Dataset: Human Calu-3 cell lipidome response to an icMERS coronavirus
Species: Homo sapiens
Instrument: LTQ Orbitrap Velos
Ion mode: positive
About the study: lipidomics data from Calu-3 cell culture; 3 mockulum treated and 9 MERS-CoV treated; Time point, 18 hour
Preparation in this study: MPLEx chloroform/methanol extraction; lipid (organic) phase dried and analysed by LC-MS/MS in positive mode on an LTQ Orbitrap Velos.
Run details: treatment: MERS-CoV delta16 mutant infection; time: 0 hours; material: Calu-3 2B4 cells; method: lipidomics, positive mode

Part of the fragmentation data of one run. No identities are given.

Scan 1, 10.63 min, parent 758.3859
'741.345' '1.000'
'503.099' '0.163'
'281.003' '0.148'
'429.078' '0.101'

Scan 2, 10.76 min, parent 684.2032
'341.018' '1.000'
'359.029' '0.758'
'355.070' '0.608'
'221.084' '0.471'
'149.045' '0.311'
'429.088' '0.303'
'225.043' '0.281'
'285.010' '0.209'
'281.051' '0.189'
'400.984' '0.167'

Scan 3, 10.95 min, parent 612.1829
'357.067' '1.000'
'355.070' '0.604'
'221.084' '0.379'
'356.071' '0.339'
'285.009' '0.252'
'149.045' '0.236'
'287.007' '0.201'
'402.982' '0.198'
'281.051' '0.172'
'223.081' '0.151'

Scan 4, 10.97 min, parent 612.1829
'357.075' '1.000'
'355.099' '0.485'
'356.084' '0.314'
'595.204' '0.075'
'579.166' '0.066'
'373.140' '0.035'
'603.896' '0.034'
'371.115' '0.032'

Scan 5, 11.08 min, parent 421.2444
'319.126' '1.000'
'376.247' '0.693'
'337.165' '0.179'
'375.240' '0.077'
'403.241' '0.032'

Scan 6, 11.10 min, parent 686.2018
'343.015' '1.000'
'341.018' '0.959'
'361.026' '0.690'
'357.068' '0.662'
'359.029' '0.654'
'221.085' '0.645'
'355.071' '0.551'
'431.087' '0.521'
'342.019' '0.465'
'149.045' '0.449'

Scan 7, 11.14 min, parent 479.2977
'461.368' '1.000'
'392.244' '0.863'
'434.713' '0.442'
'419.321' '0.334'
'421.324' '0.316'
'367.301' '0.275'
'394.970' '0.269'
'435.763' '0.246'
'462.440' '0.208'
'391.104' '0.165'

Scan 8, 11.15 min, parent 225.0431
'166.958' '1.000'
'209.029' '0.922'
'105.033' '0.530'
'105.070' '0.508'
'211.008' '0.169'
'184.889' '0.109'
'207.174' '0.071'
'109.102' '0.068'
'179.178' '0.061'
'155.108' '0.057'

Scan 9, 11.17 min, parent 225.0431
'208.966' '1.000'
'105.034' '0.851'
'207.108' '0.742'
'189.176' '0.247'
'151.127' '0.228'
'210.986' '0.180'
'167.050' '0.125'
'169.131' '0.121'
'193.197' '0.094'
'179.097' '0.094'

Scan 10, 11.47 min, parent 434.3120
'417.310' '1.000'
'376.324' '0.959'
'322.920' '0.796'
'320.971' '0.581'
'373.751' '0.375'
'415.853' '0.352'
'321.960' '0.298'
'418.321' '0.288'
'398.447' '0.286'
'325.012' '0.253'

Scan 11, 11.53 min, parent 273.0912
'273.091' '1.000'
'255.174' '0.011'
'135.080' '0.009'
'217.122' '0.008'
'149.060' '0.006'
'215.141' '0.006'

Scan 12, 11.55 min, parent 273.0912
'255.153' '1.000'
'217.064' '0.562'
'215.150' '0.361'
'245.170' '0.358'
'231.041' '0.347'
'163.077' '0.286'
'189.096' '0.255'
'199.071' '0.171'
'229.228' '0.160'
'149.135' '0.140'

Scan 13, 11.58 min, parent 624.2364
'221.084' '1.000'
'225.043' '0.753'
'149.045' '0.465'
'239.095' '0.329'
'281.051' '0.323'
'207.032' '0.270'
'299.062' '0.215'
'147.066' '0.115'
'295.103' '0.099'
'355.070' '0.056'

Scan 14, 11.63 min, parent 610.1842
'355.070' '1.000'
'221.085' '0.290'
'285.010' '0.224'
'281.051' '0.200'
'400.985' '0.148'
'149.045' '0.138'
'299.062' '0.137'
'266.999' '0.101'
'239.095' '0.097'
'415.037' '0.093'

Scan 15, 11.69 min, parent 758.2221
'281.051' '1.000'
'299.062' '0.708'
'341.017' '0.640'
'415.037' '0.581'
'149.045' '0.558'
'359.029' '0.524'
'221.085' '0.516'
'355.070' '0.506'
'225.043' '0.252'
'429.088' '0.181'

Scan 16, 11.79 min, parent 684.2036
'341.018' '1.000'
'359.029' '0.739'
'355.070' '0.653'
'221.085' '0.437'
'429.089' '0.412'
'149.045' '0.280'
'225.043' '0.250'
'285.010' '0.181'
'281.051' '0.177'
'400.985' '0.155'

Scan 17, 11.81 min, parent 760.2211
'184.073' '1.000'
'281.052' '0.394'
'299.063' '0.320'
'149.045' '0.313'
'221.084' '0.230'
'341.017' '0.210'
'417.035' '0.209'
'283.049' '0.185'
'343.017' '0.183'
'361.026' '0.175'

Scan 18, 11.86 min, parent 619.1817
'193.011' '1.000'
'533.260' '0.977'
'149.009' '0.600'
'602.485' '0.510'
'385.119' '0.416'
'601.588' '0.234'
'534.154' '0.156'
'193.979' '0.141'
'583.521' '0.134'
'341.209' '0.132'

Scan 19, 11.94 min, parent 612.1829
'357.068' '1.000'
'355.070' '0.622'
'356.070' '0.399'
'221.085' '0.363'
'285.010' '0.205'
'149.045' '0.198'
'402.982' '0.175'
'287.007' '0.159'
'281.051' '0.149'
'283.048' '0.141'

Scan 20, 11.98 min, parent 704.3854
'487.251' '1.000'
'441.363' '0.516'
'627.348' '0.512'
'301.083' '0.459'
'241.083' '0.293'
'687.372' '0.236'
'287.183' '0.214'
'615.305' '0.193'
'573.430' '0.170'
'255.052' '0.166'

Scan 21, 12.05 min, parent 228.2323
'211.248' '1.000'
'182.227' '0.645'
'210.181' '0.596'
'193.190' '0.545'
'186.145' '0.336'
'175.224' '0.213'
'137.064' '0.188'
'88.122' '0.188'
'170.043' '0.177'
'200.252' '0.162'

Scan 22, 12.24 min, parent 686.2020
'343.016' '1.000'
'341.018' '0.888'
'361.026' '0.775'
'357.067' '0.702'
'359.029' '0.675'
'221.085' '0.641'
'355.070' '0.606'
'342.018' '0.537'
'431.087' '0.475'
'149.045' '0.440'

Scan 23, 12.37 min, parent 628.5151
'516.400' '1.000'
'489.426' '0.249'
'517.423' '0.206'
'611.429' '0.108'
'140.163' '0.068'
'474.469' '0.048'
'490.436' '0.045'
'403.372' '0.038'
'610.579' '0.035'
'341.366' '0.034'

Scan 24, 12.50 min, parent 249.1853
'193.033' '1.000'
'231.185' '0.870'
'135.016' '0.235'
'161.089' '0.218'
'203.220' '0.190'
'176.160' '0.178'
'175.119' '0.166'
'148.997' '0.138'
'194.005' '0.102'
'109.077' '0.094'

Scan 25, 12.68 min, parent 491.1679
'392.326' '1.000'
'473.419' '0.615'
'431.200' '0.151'
'435.275' '0.129'
'429.391' '0.125'
'455.203' '0.098'
'469.069' '0.095'
'482.546' '0.083'
'403.187' '0.080'
'206.990' '0.079'

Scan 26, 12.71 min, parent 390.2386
'306.224' '1.000'
'307.194' '0.172'
'362.280' '0.057'
'223.119' '0.037'

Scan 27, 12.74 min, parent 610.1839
'355.070' '1.000'
'221.084' '0.315'
'285.010' '0.209'
'281.051' '0.201'
'299.062' '0.145'
'149.045' '0.140'
'400.985' '0.139'
'415.037' '0.107'
'266.999' '0.103'
'239.095' '0.096'

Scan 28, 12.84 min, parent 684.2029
'341.018' '1.000'
'359.029' '0.764'
'355.070' '0.682'
'221.085' '0.455'
'429.089' '0.429'
'225.043' '0.284'
'149.045' '0.273'
'281.051' '0.195'
'285.010' '0.182'
'400.985' '0.156'

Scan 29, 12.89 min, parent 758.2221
'281.051' '1.000'
'299.062' '0.764'
'341.018' '0.642'
'149.045' '0.623'
'415.037' '0.567'
'355.070' '0.481'
'359.029' '0.474'
'221.085' '0.467'
'225.043' '0.290'
'429.088' '0.197'

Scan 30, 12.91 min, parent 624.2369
'221.084' '1.000'
'225.043' '0.518'
'295.103' '0.378'
'149.045' '0.326'
'239.095' '0.323'
'281.051' '0.257'
'299.062' '0.223'
'207.032' '0.213'
'369.122' '0.097'
'147.066' '0.093'

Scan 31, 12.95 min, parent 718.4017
'501.276' '1.000'
'641.401' '0.604'
'301.138' '0.452'
'441.249' '0.434'
'455.267' '0.371'
'675.254' '0.234'
'629.396' '0.231'
'255.154' '0.225'
'387.189' '0.199'
'315.197' '0.191'

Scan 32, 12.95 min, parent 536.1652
'281.052' '1.000'
'299.062' '0.640'
'415.037' '0.490'
'149.045' '0.464'
'147.066' '0.147'
'344.977' '0.142'
'341.018' '0.142'
'326.966' '0.121'
'221.085' '0.094'
'359.029' '0.084'

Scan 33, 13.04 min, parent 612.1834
'357.068' '1.000'
'355.070' '0.617'
'356.071' '0.391'
'221.084' '0.352'
'149.045' '0.202'
'402.982' '0.198'
'285.010' '0.182'
'287.007' '0.180'
'281.051' '0.165'
'223.080' '0.157'

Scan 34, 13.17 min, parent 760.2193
'184.073' '1.000'
'281.051' '0.290'
'149.045' '0.223'
'283.048' '0.161'
'299.062' '0.159'
'221.085' '0.157'
'417.036' '0.151'
'341.018' '0.149'
'282.051' '0.125'
'361.024' '0.117'

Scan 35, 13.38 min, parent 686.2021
'343.016' '1.000'
'341.018' '0.932'
'221.084' '0.749'
'149.045' '0.744'
'361.026' '0.691'
'359.029' '0.612'
'342.018' '0.496'
'225.044' '0.494'
'360.029' '0.390'
'285.010' '0.344'

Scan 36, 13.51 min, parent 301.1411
'301.143' '1.000'
'283.319' '0.221'
'187.181' '0.138'
'255.292' '0.090'
'245.183' '0.087'
'140.046' '0.069'
'264.319' '0.068'
'273.282' '0.066'
'217.190' '0.056'
'141.169' '0.039'

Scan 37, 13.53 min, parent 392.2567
'308.195' '1.000'
'307.185' '0.433'
'374.244' '0.373'
'306.182' '0.154'
'207.113' '0.079'
'290.183' '0.076'
'224.141' '0.035'

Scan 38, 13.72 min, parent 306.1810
'223.081' '1.000'
'288.315' '0.486'
'222.222' '0.467'
'289.182' '0.255'
'278.126' '0.128'
'224.103' '0.105'
'184.137' '0.093'
'250.222' '0.091'
'183.196' '0.089'
'213.269' '0.088'

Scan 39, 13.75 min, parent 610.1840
'355.070' '1.000'
'221.085' '0.312'
'285.010' '0.208'
'281.051' '0.195'
'400.985' '0.153'
'299.062' '0.135'
'149.045' '0.134'
'266.999' '0.104'
'239.095' '0.097'
'415.037' '0.095'

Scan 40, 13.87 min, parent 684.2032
'341.018' '1.000'
'359.029' '0.706'
'355.070' '0.670'
'221.085' '0.419'
'429.089' '0.385'
'149.045' '0.260'
'225.043' '0.250'
'285.010' '0.171'
'281.051' '0.164'
'400.985' '0.151'

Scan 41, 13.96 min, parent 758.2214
'281.051' '1.000'
'149.045' '0.885'
'299.062' '0.771'
'341.018' '0.667'
'359.029' '0.523'
'221.085' '0.507'
'225.043' '0.404'
'344.977' '0.268'
'285.009' '0.261'
'355.070' '0.254'

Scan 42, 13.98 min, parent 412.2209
'355.151' '1.000'
'356.158' '0.780'
'412.221' '0.706'
'313.152' '0.191'
'369.215' '0.040'
'257.090' '0.036'

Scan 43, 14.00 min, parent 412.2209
'356.185' '1.000'
'355.156' '0.377'
'369.266' '0.132'
'357.147' '0.109'
'313.199' '0.072'
'394.317' '0.035'
'370.292' '0.032'

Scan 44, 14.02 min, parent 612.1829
'357.068' '1.000'
'355.070' '0.535'
'356.070' '0.368'
'221.084' '0.284'
'402.982' '0.192'
'149.045' '0.180'
'285.010' '0.163'
'281.052' '0.154'
'287.007' '0.151'
'223.081' '0.133'

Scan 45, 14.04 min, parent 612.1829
'357.088' '1.000'
'355.104' '0.518'
'356.112' '0.349'
'579.218' '0.053'
'373.196' '0.050'
'595.315' '0.049'
'221.107' '0.047'
'283.125' '0.039'
'371.182' '0.038'
'281.097' '0.034'

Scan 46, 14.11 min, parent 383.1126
'297.101' '1.000'
'148.964' '0.285'
'365.339' '0.251'
'235.148' '0.130'
'298.066' '0.104'
'323.396' '0.075'
'271.168' '0.068'
'269.083' '0.059'
'163.140' '0.056'
'327.154' '0.053'

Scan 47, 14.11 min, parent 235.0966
'149.023' '1.000'
'128.954' '0.797'
'235.097' '0.567'
'179.107' '0.319'
'193.020' '0.110'
'165.091' '0.099'
'151.075' '0.073'
'217.159' '0.065'
'163.111' '0.056'
'177.127' '0.050'

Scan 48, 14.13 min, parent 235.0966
'217.260' '1.000'
'179.164' '0.422'
'165.112' '0.384'
'177.196' '0.381'
'149.027' '0.278'
'193.107' '0.219'
'151.146' '0.151'
'163.175' '0.135'
'135.087' '0.115'
'97.129' '0.111'

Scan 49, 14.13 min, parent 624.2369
'221.085' '1.000'
'225.043' '0.571'
'149.045' '0.364'
'239.095' '0.333'
'281.051' '0.321'
'295.103' '0.315'
'135.080' '0.232'
'207.033' '0.213'
'299.062' '0.187'
'229.081' '0.159'

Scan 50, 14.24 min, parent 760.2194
'184.073' '1.000'
'281.052' '0.279'
'149.045' '0.212'
'299.063' '0.205'
'221.085' '0.138'
'355.070' '0.115'
'417.035' '0.110'
'343.015' '0.107'
'415.037' '0.107'
'283.049' '0.102'

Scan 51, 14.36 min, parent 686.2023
'343.016' '1.000'
'341.018' '0.906'
'221.084' '0.737'
'361.026' '0.716'
'357.068' '0.640'
'359.029' '0.633'
'355.070' '0.621'
'342.018' '0.527'
'431.086' '0.523'
'149.045' '0.477'

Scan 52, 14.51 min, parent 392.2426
'308.187' '1.000'
'392.245' '0.760'
'307.184' '0.504'
'306.181' '0.182'
'374.241' '0.041'

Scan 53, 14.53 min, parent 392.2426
'374.249' '1.000'
'308.155' '0.587'
'307.141' '0.214'
'290.132' '0.183'
'309.216' '0.083'
'306.173' '0.075'
'289.148' '0.058'

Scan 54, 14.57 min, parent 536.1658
'281.051' '1.000'
'299.062' '0.645'
'415.037' '0.454'
'149.045' '0.450'
'326.966' '0.153'
'344.977' '0.141'
'147.066' '0.133'
'223.063' '0.123'
'341.017' '0.117'
'221.085' '0.112'

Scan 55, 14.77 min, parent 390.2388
'306.163' '1.000'
'307.142' '0.177'
'362.263' '0.055'
'223.096' '0.039'

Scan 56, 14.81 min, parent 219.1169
'91.068' '1.000'
'141.023' '0.532'
'201.135' '0.142'
'163.209' '0.123'
'149.065' '0.117'
'178.111' '0.049'
'202.074' '0.048'
'135.085' '0.035'

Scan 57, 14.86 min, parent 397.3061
'339.348' '1.000'
'379.345' '0.698'
'380.423' '0.352'
'369.323' '0.206'
'309.321' '0.199'
'283.121' '0.197'
'237.249' '0.195'
'337.208' '0.189'
'269.305' '0.189'
'275.254' '0.147'

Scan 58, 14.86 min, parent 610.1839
'355.070' '1.000'
'221.084' '0.304'
'285.010' '0.210'
'281.051' '0.200'
'400.985' '0.151'
'149.045' '0.139'
'299.062' '0.133'
'266.999' '0.129'
'415.037' '0.097'
'239.095' '0.087'

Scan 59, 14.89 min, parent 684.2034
'341.018' '1.000'
'359.029' '0.705'
'355.070' '0.634'
'221.084' '0.419'
'429.089' '0.397'
'149.045' '0.284'
'225.043' '0.264'
'285.010' '0.166'
'281.051' '0.160'
'400.985' '0.153'

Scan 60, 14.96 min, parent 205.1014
'149.089' '1.000'
'202.089' '0.646'
'177.096' '0.487'
'203.095' '0.481'
'187.196' '0.472'
'163.018' '0.417'
'135.048' '0.384'
'146.839' '0.302'
'201.073' '0.271'
'199.034' '0.211'

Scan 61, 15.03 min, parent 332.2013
'315.252' '1.000'
'314.262' '0.600'
'247.071' '0.334'
'287.336' '0.332'
'149.101' '0.306'
'255.056' '0.181'
'272.242' '0.165'
'161.083' '0.160'
'189.147' '0.118'
'244.236' '0.110'

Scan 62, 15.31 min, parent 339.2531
'217.082' '1.000'
'321.257' '0.971'
'303.261' '0.134'
'265.266' '0.087'
'151.087' '0.074'
'149.099' '0.062'
'293.321' '0.043'
'275.263' '0.041'
'197.216' '0.036'

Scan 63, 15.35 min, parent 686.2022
'343.016' '1.000'
'341.018' '0.860'
'359.029' '0.703'
'221.085' '0.680'
'361.026' '0.672'
'357.068' '0.624'
'355.070' '0.584'
'431.087' '0.491'
'342.018' '0.462'
'225.043' '0.415'

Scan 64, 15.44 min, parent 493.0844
'119.049' '1.000'
'340.007' '0.200'
'128.953' '0.109'
'135.081' '0.076'
'259.227' '0.060'
'364.753' '0.054'
'484.288' '0.053'
'93.970' '0.046'
'206.782' '0.046'
'185.026' '0.044'

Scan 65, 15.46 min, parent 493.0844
'476.079' '1.000'
'475.445' '0.324'
'118.991' '0.116'
'484.434' '0.087'
'474.433' '0.055'
'432.780' '0.042'
'457.343' '0.040'

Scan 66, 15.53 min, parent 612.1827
'357.068' '1.000'
'355.070' '0.588'
'356.070' '0.347'
'221.085' '0.317'
'149.045' '0.210'
'402.982' '0.167'
'285.010' '0.156'
'287.007' '0.156'
'281.052' '0.141'
'283.049' '0.138'

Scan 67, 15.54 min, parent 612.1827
'357.085' '1.000'
'355.104' '0.518'
'356.096' '0.408'
'579.154' '0.084'
'595.043' '0.074'
'373.255' '0.044'
'283.176' '0.041'
'221.046' '0.036'
'281.091' '0.034'

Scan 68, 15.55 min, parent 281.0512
'281.051' '1.000'
'263.238' '0.013'
'245.227' '0.012'
'109.101' '0.010'
'95.085' '0.009'
'123.117' '0.009'
'265.021' '0.009'
'264.239' '0.007'
'137.133' '0.005'
'223.207' '0.005'

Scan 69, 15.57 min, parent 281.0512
'263.261' '1.000'
'245.209' '0.287'
'235.187' '0.098'
'264.316' '0.092'
'169.070' '0.088'
'223.247' '0.085'
'123.090' '0.060'
'141.076' '0.045'
'137.120' '0.038'
'109.076' '0.037'

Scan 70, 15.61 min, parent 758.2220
'281.051' '1.000'
'299.062' '0.715'
'341.018' '0.685'
'149.045' '0.614'
'415.037' '0.526'
'359.029' '0.466'
'221.084' '0.462'
'355.070' '0.414'
'225.043' '0.223'
'184.074' '0.220'

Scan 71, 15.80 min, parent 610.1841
'355.070' '1.000'
'221.085' '0.292'
'285.010' '0.196'
'281.051' '0.195'
'299.062' '0.137'
'400.985' '0.136'
'149.045' '0.136'
'266.999' '0.111'
'239.095' '0.093'
'415.037' '0.086'

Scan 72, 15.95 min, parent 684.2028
'341.018' '1.000'
'359.029' '0.759'
'355.071' '0.675'
'221.085' '0.413'
'429.089' '0.384'
'149.045' '0.262'
'225.043' '0.261'
'281.052' '0.175'
'239.095' '0.150'
'285.010' '0.150'

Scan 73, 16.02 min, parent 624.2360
'221.084' '1.000'
'225.043' '0.572'
'149.045' '0.401'
'239.095' '0.321'
'295.103' '0.320'
'281.051' '0.300'
'299.062' '0.205'
'207.032' '0.200'
'147.066' '0.112'
'369.121' '0.099'

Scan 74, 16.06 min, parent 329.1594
'187.112' '1.000'
'98.984' '0.419'
'269.190' '0.265'
'268.263' '0.206'
'226.886' '0.108'
'174.992' '0.105'
'209.096' '0.068'
'176.990' '0.065'
'128.954' '0.039'
'227.142' '0.035'

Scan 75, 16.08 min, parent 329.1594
'187.124' '1.000'
'269.254' '0.962'
'273.094' '0.775'
'253.034' '0.525'
'311.233' '0.370'
'268.296' '0.231'
'250.963' '0.191'
'213.090' '0.137'
'217.017' '0.124'
'259.222' '0.094'

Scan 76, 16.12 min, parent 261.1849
'261.188' '1.000'
'177.089' '0.646'
'243.213' '0.562'
'135.005' '0.218'
'191.231' '0.197'
'163.178' '0.157'
'149.047' '0.153'
'205.151' '0.138'
'175.052' '0.127'
'217.143' '0.106'

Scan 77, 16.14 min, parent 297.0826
'219.030' '1.000'
'281.014' '0.375'
'279.215' '0.218'
'181.044' '0.151'
'205.040' '0.105'
'193.053' '0.060'
'141.085' '0.052'
'261.203' '0.043'
'167.052' '0.038'
'91.044' '0.031'

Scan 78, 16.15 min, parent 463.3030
'463.302' '1.000'
'128.953' '0.206'
'375.251' '0.152'
'158.896' '0.104'
'460.234' '0.101'
'219.773' '0.099'
'166.104' '0.093'
'405.248' '0.091'
'96.122' '0.091'
'164.921' '0.090'

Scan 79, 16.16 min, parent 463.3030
'405.267' '1.000'
'446.300' '0.906'
'445.438' '0.827'
'454.709' '0.605'
'403.412' '0.244'
'455.437' '0.192'
'381.192' '0.148'
'301.237' '0.113'
'378.109' '0.108'
'265.248' '0.098'

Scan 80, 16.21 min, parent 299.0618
'281.165' '1.000'
'253.113' '0.501'
'282.968' '0.499'
'282.219' '0.325'
'271.169' '0.167'
'221.132' '0.145'
'238.965' '0.113'
'220.232' '0.101'
'264.326' '0.100'
'263.219' '0.094'

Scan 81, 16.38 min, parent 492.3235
'475.333' '1.000'
'492.322' '0.272'
'483.905' '0.257'
'474.205' '0.177'
'447.232' '0.116'
'481.133' '0.061'
'432.261' '0.043'
'393.053' '0.042'
'400.346' '0.034'
'407.181' '0.033'

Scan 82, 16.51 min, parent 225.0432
'166.958' '1.000'
'209.029' '0.454'
'207.081' '0.096'
'105.033' '0.089'
'184.971' '0.058'
'182.153' '0.051'
'95.085' '0.046'
'211.009' '0.046'
'109.102' '0.044'
'184.889' '0.043'

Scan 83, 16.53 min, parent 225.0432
'209.021' '1.000'
'207.113' '0.811'
'123.131' '0.271'
'137.107' '0.187'
'211.022' '0.158'
'208.254' '0.137'
'189.184' '0.091'
'111.036' '0.088'
'81.013' '0.086'
'179.194' '0.085'

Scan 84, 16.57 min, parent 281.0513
'281.048' '1.000'
'263.219' '0.735'
'245.212' '0.169'
'264.216' '0.148'
'235.257' '0.079'
'246.214' '0.035'
'123.088' '0.034'
'165.158' '0.029'
'109.116' '0.029'
'179.229' '0.022'

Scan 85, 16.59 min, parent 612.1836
'357.068' '1.000'
'355.071' '0.671'
'221.085' '0.374'
'356.071' '0.343'
'149.045' '0.239'
'227.201' '0.227'
'402.984' '0.208'
'285.010' '0.197'
'287.007' '0.159'
'281.052' '0.158'

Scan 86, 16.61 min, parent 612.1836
'357.080' '1.000'
'355.076' '0.452'
'356.069' '0.378'
'579.173' '0.097'
'595.058' '0.091'
'373.169' '0.080'
'227.208' '0.076'
'509.464' '0.052'
'281.062' '0.047'
'221.062' '0.043'

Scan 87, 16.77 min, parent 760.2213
'184.074' '1.000'
'281.052' '0.144'
'299.062' '0.115'
'149.045' '0.112'
'341.018' '0.080'
'221.084' '0.077'
'283.049' '0.075'
'343.017' '0.065'
'417.037' '0.063'
'361.026' '0.061'

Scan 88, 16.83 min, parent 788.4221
'603.603' '1.000'
'771.345' '0.356'
'780.031' '0.181'
'772.137' '0.151'
'743.932' '0.085'
'703.232' '0.066'
'184.022' '0.060'
'735.428' '0.046'
'750.220' '0.040'
'604.337' '0.035'

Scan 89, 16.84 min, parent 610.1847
'355.070' '1.000'
'221.085' '0.302'
'285.010' '0.210'
'281.051' '0.192'
'400.985' '0.142'
'149.045' '0.136'
'266.999' '0.128'
'299.062' '0.121'
'415.037' '0.100'
'239.095' '0.098'

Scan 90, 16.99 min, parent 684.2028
'341.018' '1.000'
'359.029' '0.724'
'355.070' '0.698'
'221.085' '0.455'
'429.089' '0.382'
'149.045' '0.265'
'225.043' '0.235'
'281.051' '0.182'
'400.985' '0.157'
'285.010' '0.152'

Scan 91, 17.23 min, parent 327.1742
'207.098' '1.000'
'251.036' '0.683'
'327.179' '0.532'
'309.184' '0.357'
'267.055' '0.097'
'249.162' '0.094'
'310.192' '0.068'
'133.037' '0.065'
'104.950' '0.063'
'205.151' '0.063'

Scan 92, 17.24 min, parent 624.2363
'221.084' '1.000'
'225.043' '0.711'
'149.045' '0.418'
'281.051' '0.293'
'239.095' '0.239'
'207.032' '0.238'
'299.062' '0.179'
'147.065' '0.119'
'295.102' '0.099'
'355.068' '0.056'

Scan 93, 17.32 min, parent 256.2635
'256.266' '1.000'
'239.294' '0.179'
'214.080' '0.090'
'221.192' '0.071'
'220.229' '0.070'
'229.189' '0.063'
'197.191' '0.058'
'201.062' '0.037'
'199.103' '0.037'
'240.143' '0.032'

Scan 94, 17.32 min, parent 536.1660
'281.051' '1.000'
'299.062' '0.708'
'149.045' '0.492'
'415.036' '0.487'
'344.977' '0.182'
'341.018' '0.173'
'147.066' '0.167'
'359.030' '0.141'
'221.084' '0.129'
'326.966' '0.127'

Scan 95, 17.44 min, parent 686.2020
'343.016' '1.000'
'341.017' '0.928'
'361.026' '0.773'
'221.085' '0.738'
'357.067' '0.667'
'359.029' '0.662'
'355.070' '0.609'
'342.018' '0.568'
'431.087' '0.484'
'149.045' '0.482'

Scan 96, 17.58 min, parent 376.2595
'358.341' '1.000'
'359.230' '0.720'
'291.987' '0.316'
'293.193' '0.293'
'291.060' '0.237'
'302.287' '0.191'
'294.170' '0.167'
'236.197' '0.154'
'344.357' '0.133'
'341.376' '0.104'

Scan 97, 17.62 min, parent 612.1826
'357.068' '1.000'
'355.071' '0.578'
'356.071' '0.379'
'221.084' '0.343'
'149.045' '0.211'
'285.010' '0.199'
'402.982' '0.179'
'281.051' '0.155'
'283.049' '0.143'
'287.007' '0.141'

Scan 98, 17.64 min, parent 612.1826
'357.111' '1.000'
'355.081' '0.565'
'356.104' '0.435'
'579.280' '0.076'
'595.290' '0.063'
'373.153' '0.046'
'371.191' '0.038'
'221.008' '0.036'
'281.136' '0.035'
'283.106' '0.031'

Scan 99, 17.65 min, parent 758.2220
'281.051' '1.000'
'299.062' '0.652'
'415.037' '0.611'
'341.018' '0.578'
'355.070' '0.500'
'221.084' '0.425'
'149.045' '0.405'
'359.029' '0.350'
'184.073' '0.298'
'429.089' '0.282'

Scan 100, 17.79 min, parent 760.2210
'505.137' '1.000'
'183.986' '0.755'
'281.002' '0.490'
'431.169' '0.443'
'504.064' '0.382'
'283.098' '0.365'
'503.035' '0.358'
'429.063' '0.356'
'743.392' '0.296'
'282.053' '0.221'

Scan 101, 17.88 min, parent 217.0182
'173.074' '1.000'
'199.090' '0.884'
'155.072' '0.559'
'157.072' '0.416'
'111.017' '0.209'
'158.017' '0.152'
'128.946' '0.139'
'175.047' '0.098'
'115.109' '0.086'
'189.033' '0.073'

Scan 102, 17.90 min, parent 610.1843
'355.070' '1.000'
'221.085' '0.289'
'285.010' '0.205'
'281.051' '0.189'
'400.985' '0.146'
'149.045' '0.123'
'299.062' '0.121'
'266.999' '0.101'
'415.037' '0.099'
'239.095' '0.091'

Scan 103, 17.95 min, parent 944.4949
'927.490' '1.000'
'777.525' '0.172'
'759.555' '0.109'
'493.387' '0.093'
'909.574' '0.079'
'643.591' '0.074'
'815.571' '0.068'
'926.236' '0.065'
'569.340' '0.056'
'741.467' '0.049'

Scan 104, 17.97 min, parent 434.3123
'322.946' '1.000'
'416.366' '0.869'
'417.216' '0.625'
'320.913' '0.545'
'376.423' '0.366'
'324.953' '0.314'
'388.274' '0.301'
'322.038' '0.296'
'377.404' '0.292'
'390.371' '0.250'

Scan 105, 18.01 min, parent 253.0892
'235.152' '1.000'
'211.014' '0.333'
'192.971' '0.257'
'207.242' '0.253'
'151.122' '0.207'
'217.130' '0.179'
'236.159' '0.107'
'128.918' '0.106'
'165.159' '0.096'
'123.073' '0.092'

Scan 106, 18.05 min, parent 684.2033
'341.018' '1.000'
'359.029' '0.727'
'355.070' '0.648'
'221.085' '0.432'
'429.089' '0.392'
'149.045' '0.262'
'225.043' '0.240'
'281.051' '0.184'
'400.985' '0.171'
'285.010' '0.165'

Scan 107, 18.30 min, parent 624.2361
'221.084' '1.000'
'225.043' '0.742'
'149.045' '0.449'
'281.051' '0.345'
'207.032' '0.264'
'239.095' '0.253'
'299.061' '0.203'
'147.066' '0.110'
'295.103' '0.089'
'355.070' '0.051'

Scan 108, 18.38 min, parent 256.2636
'238.259' '1.000'
'239.152' '0.432'
'214.176' '0.232'
'187.163' '0.170'
'215.204' '0.146'
'229.262' '0.138'
'228.247' '0.109'
'210.226' '0.096'
'161.136' '0.094'
'186.165' '0.087'

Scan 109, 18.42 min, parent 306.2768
'288.288' '1.000'
'289.233' '0.456'
'251.076' '0.319'
'246.107' '0.170'
'247.073' '0.129'
'151.050' '0.115'
'153.145' '0.101'
'278.322' '0.097'
'85.011' '0.096'
'270.183' '0.096'

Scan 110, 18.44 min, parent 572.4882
'460.403' '1.000'
'557.543' '0.982'
'558.569' '0.539'
'461.427' '0.301'
'500.573' '0.190'
'554.622' '0.183'
'555.478' '0.169'
'364.374' '0.109'
'418.422' '0.083'
'511.442' '0.077'

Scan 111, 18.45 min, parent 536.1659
'281.051' '1.000'
'299.062' '0.662'
'149.045' '0.575'
'344.976' '0.230'
'326.966' '0.208'
'415.036' '0.199'
'147.066' '0.145'
'221.085' '0.144'
'341.017' '0.121'
'359.029' '0.099'

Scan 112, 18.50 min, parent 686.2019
'343.016' '1.000'
'341.018' '0.995'
'361.027' '0.757'
'359.029' '0.707'
'357.068' '0.689'
'221.084' '0.687'
'355.070' '0.629'
'342.018' '0.575'
'149.045' '0.551'
'431.086' '0.546'

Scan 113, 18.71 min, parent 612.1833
'357.068' '1.000'
'355.070' '0.537'
'356.071' '0.361'
'221.085' '0.352'
'285.010' '0.191'
'149.045' '0.179'
'402.983' '0.156'
'281.052' '0.154'
'287.007' '0.134'
'223.081' '0.128'

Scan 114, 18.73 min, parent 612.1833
'357.116' '1.000'
'355.103' '0.502'
'356.093' '0.415'
'579.339' '0.085'
'373.139' '0.064'
'371.115' '0.057'
'595.485' '0.052'
'281.098' '0.043'
'417.154' '0.036'
'594.679' '0.035'

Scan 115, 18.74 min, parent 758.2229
'281.051' '1.000'
'149.045' '0.775'
'341.018' '0.716'
'299.062' '0.686'
'221.084' '0.512'
'359.029' '0.494'
'184.074' '0.424'
'225.044' '0.368'
'344.976' '0.237'
'355.070' '0.231'

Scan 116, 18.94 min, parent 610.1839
'355.070' '1.000'
'221.085' '0.321'
'285.010' '0.208'
'281.051' '0.187'
'149.045' '0.144'
'400.985' '0.142'
'299.062' '0.135'
'266.999' '0.114'
'415.037' '0.095'
'239.095' '0.087'

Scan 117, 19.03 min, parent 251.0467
'233.287' '1.000'
'223.193' '0.215'
'167.202' '0.152'
'175.084' '0.142'
'123.018' '0.142'
'209.205' '0.140'
'191.129' '0.128'
'137.138' '0.101'
'153.193' '0.091'
'173.195' '0.091'

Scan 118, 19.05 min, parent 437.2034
'419.311' '1.000'
'401.457' '0.236'
'324.976' '0.222'
'420.378' '0.186'
'377.351' '0.176'
'391.689' '0.165'
'379.230' '0.165'
'349.379' '0.160'
'363.260' '0.126'
'293.271' '0.112'
